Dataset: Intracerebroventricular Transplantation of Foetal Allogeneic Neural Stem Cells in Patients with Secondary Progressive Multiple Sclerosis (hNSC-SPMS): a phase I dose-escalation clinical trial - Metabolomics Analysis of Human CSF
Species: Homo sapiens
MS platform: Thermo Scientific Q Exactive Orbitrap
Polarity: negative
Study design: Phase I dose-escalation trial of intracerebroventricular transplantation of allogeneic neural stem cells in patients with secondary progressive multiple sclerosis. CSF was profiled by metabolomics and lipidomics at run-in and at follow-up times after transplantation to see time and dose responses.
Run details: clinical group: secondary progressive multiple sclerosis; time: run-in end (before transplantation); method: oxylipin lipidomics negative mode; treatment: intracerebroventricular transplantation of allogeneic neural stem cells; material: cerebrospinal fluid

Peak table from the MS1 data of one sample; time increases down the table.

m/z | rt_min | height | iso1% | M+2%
532.020 | 4.40 | 9.4e4 | - | -
145.049 | 4.40 | 9.4e4 | - | -
358.993 | 4.40 | 8.4e4 | - | -
532.987 | 4.40 | 7.8e4 | - | -
152.984 | 4.40 | 7.7e4 | - | -
101.932 | 4.40 | 4.5e4 | - | -
632.036 | 4.41 | 2.0e5 | 47 | -
313.165 | 4.41 | 2.0e5 | - | -
224.032 | 4.41 | 1.9e5 | - | -
409.022 | 4.41 | 1.8e5 | - | -
103.039 | 4.41 | 1.3e5 | - | -
233.028 | 4.41 | 1.2e5 | - | -
393.105 | 4.41 | 9.5e4 | - | -
166.775 | 4.41 | 7.9e4 | - | -
469.023 | 4.41 | 6.6e4 | - | -
159.065 | 4.41 | 6.5e4 | - | -
132.976 | 4.41 | 5.8e4 | - | -
379.156 | 4.41 | 2.3e5 | - | -
422.190 | 4.41 | 1.5e5 | - | -
171.102 | 4.41 | 9.2e4 | - | -
446.085 | 4.41 | 7.2e4 | - | -
279.164 | 4.42 | 2.1e5 | - | -
497.093 | 4.42 | 8.1e4 | - | -
451.023 | 4.42 | 5.9e4 | - | -
156.894 | 4.42 | 5.0e4 | - | -
159.893 | 4.42 | 4.9e4 | - | -
729.365 | 4.42 | 5.4e4 | - | -
138.055 | 4.42 | 5.4e4 | - | -
327.254 | 4.43 | 3.2e5 | 19 | -
250.145 | 4.43 | 1.8e5 | - | -
583.139 | 4.43 | 3.2e4 | - | -
376.042 | 4.43 | 2.1e5 | - | -
380.159 | 4.43 | 5.2e4 | - | -
149.071 | 4.43 | 3.9e4 | - | -
359.010 | 4.43 | 3.8e4 | - | -
645.066 | 4.44 | 2.5e5 | 59 | 41
353.201 | 4.44 | 2.4e5 | 20 | -
635.037 | 4.44 | 1.6e5 | 51 | 60
409.273 | 4.44 | 5.4e4 | - | -
369.127 | 4.44 | 5.4e4 | - | -
162.019 | 4.44 | 5.2e4 | - | -
656.160 | 4.44 | 4.6e4 | - | -
582.141 | 4.44 | 4.2e4 | - | -
441.033 | 4.44 | 4.0e4 | - | -
411.019 | 4.44 | 3.5e4 | - | -
249.978 | 4.44 | 3.3e4 | - | -
299.259 | 4.44 | 3.0e4 | - | -
420.305 | 4.44 | 1.5e5 | - | -
123.055 | 4.44 | 5.6e4 | - | -
389.878 | 4.45 | 1.6e5 | - | -
201.113 | 4.45 | 3.5e4 | - | -
489.001 | 4.46 | 1.0e5 | - | -
659.028 | 4.46 | 4.7e4 | - | -
503.069 | 4.47 | 2.9e5 | 27 | -
350.971 | 4.47 | 2.8e5 | 15 | -
452.072 | 4.47 | 2.6e5 | 28 | -
226.986 | 4.47 | 2.1e5 | - | -
465.055 | 4.47 | 2.0e5 | - | -
539.094 | 4.47 | 1.9e5 | 45 | -
761.150 | 4.47 | 1.9e5 | 77 | 45
346.031 | 4.47 | 1.7e5 | - | -
347.028 | 4.47 | 1.6e5 | - | -
507.139 | 4.47 | 1.5e5 | 27 | -
689.111 | 4.47 | 1.5e5 | - | -
274.972 | 4.47 | 1.4e5 | - | -
527.020 | 4.47 | 1.3e5 | 40 | -
306.961 | 4.47 | 1.2e5 | - | -
388.282 | 4.47 | 1.0e5 | - | -
473.029 | 4.47 | 9.8e4 | - | -
488.108 | 4.47 | 9.5e4 | - | -
417.071 | 4.47 | 9.4e4 | - | -
388.861 | 4.47 | 8.1e4 | - | -
443.012 | 4.47 | 7.5e4 | - | -
483.059 | 4.47 | 7.0e4 | - | -
558.990 | 4.47 | 6.7e4 | - | -
491.107 | 4.47 | 6.3e4 | - | -
480.973 | 4.47 | 6.1e4 | - | -
390.882 | 4.47 | 5.3e4 | - | -
128.958 | 4.47 | 5.1e4 | - | -
641.108 | 4.47 | 4.7e4 | - | -
490.107 | 4.47 | 4.0e4 | - | -
117.018 | 4.47 | 3.9e4 | - | -
183.011 | 4.47 | 3.7e4 | - | -
128.034 | 4.47 | 3.4e4 | - | -
105.044 | 4.47 | 2.9e4 | - | -
127.086 | 4.47 | 2.5e4 | - | -
347.012 | 4.47 | 2.7e5 | - | -
453.038 | 4.47 | 2.6e5 | - | -
701.253 | 4.47 | 2.6e5 | 53 | 28
465.092 | 4.47 | 2.6e5 | 35 | -
208.975 | 4.47 | 2.2e5 | - | -
433.013 | 4.47 | 1.6e5 | 43 | -
305.964 | 4.47 | 1.6e5 | - | -
489.213 | 4.47 | 1.3e5 | - | -
717.105 | 4.47 | 1.3e5 | 73 | 49
180.972 | 4.47 | 1.3e5 | - | -
525.039 | 4.47 | 1.1e5 | - | -
501.051 | 4.47 | 1.1e5 | - | -
491.090 | 4.47 | 1.1e5 | - | -
363.042 | 4.47 | 1.1e5 | - | -
